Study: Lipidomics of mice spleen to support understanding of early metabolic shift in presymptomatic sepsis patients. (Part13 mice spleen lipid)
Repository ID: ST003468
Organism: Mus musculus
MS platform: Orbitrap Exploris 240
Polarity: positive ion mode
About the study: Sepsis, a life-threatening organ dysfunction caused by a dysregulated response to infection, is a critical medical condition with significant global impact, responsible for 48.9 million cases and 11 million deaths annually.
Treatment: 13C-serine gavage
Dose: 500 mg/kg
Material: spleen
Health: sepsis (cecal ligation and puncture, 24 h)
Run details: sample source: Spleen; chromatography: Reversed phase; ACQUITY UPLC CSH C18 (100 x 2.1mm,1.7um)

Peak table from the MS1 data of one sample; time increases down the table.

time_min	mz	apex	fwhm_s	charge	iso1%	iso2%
4.62	832.511	3.1e5	6	1	52	18
4.62	806.243	3.0e5	5	1	65	55
4.63	743.174	2.5e5	5	-	-	-
4.64	490.232	1.9e5	5	1	40	25
4.68	888.575	6.0e5	5	1	58	19
4.68	900.560	1.9e5	4	1	52	-
4.75	297.082	1.3e6	6	-	-	-
4.76	429.088	2.0e6	5	-	-	-
4.76	777.352	1.7e6	5	-	-	-
4.76	285.010	1.3e6	5	-	-	-
4.76	281.051	1.2e6	6	-	-	-
4.76	308.026	8.3e5	5	-	-	-
4.77	817.260	2.3e6	5	-	-	-
4.77	779.325	2.2e6	6	-	-	-
4.77	225.043	2.0e6	5	-	-	-
4.77	268.978	1.7e6	5	-	-	-
4.77	503.107	1.5e6	5	-	-	-
4.77	300.062	1.5e6	4	-	-	-
4.77	519.138	1.4e6	5	-	-	-
4.77	227.450	1.3e6	6	-	-	-
4.78	223.063	2.1e6	4	-	-	-
4.78	389.112	2.0e6	5	-	-	-
4.78	520.139	9.4e5	3	-	-	-
4.82	698.499	1.2e6	5	1	54	-
4.82	712.515	9.9e5	3	-	-	-
4.84	612.163	4.9e5	14	-	-	-
4.86	838.559	1.5e6	5	1	51	15
4.86	554.196	9.6e5	5	-	-	-
4.86	912.198	3.4e5	4	-	-	-
4.86	913.196	3.2e5	3	1	80	-
4.86	822.536	2.2e5	3	-	-	-
4.86	609.409	2.1e5	5	-	-	-
4.87	751.619	1.9e6	5	1	50	12
4.87	376.314	1.2e6	5	2	44	-
4.87	573.126	2.6e5	4	-	-	-
4.87	468.389	2.5e5	75	-	-	-
4.87	821.534	2.5e5	5	-	-	-
4.87	447.117	2.3e5	4	-	-	-
4.88	588.454	4.1e5	5	1	43	-
4.88	515.365	2.4e5	5	-	-	-
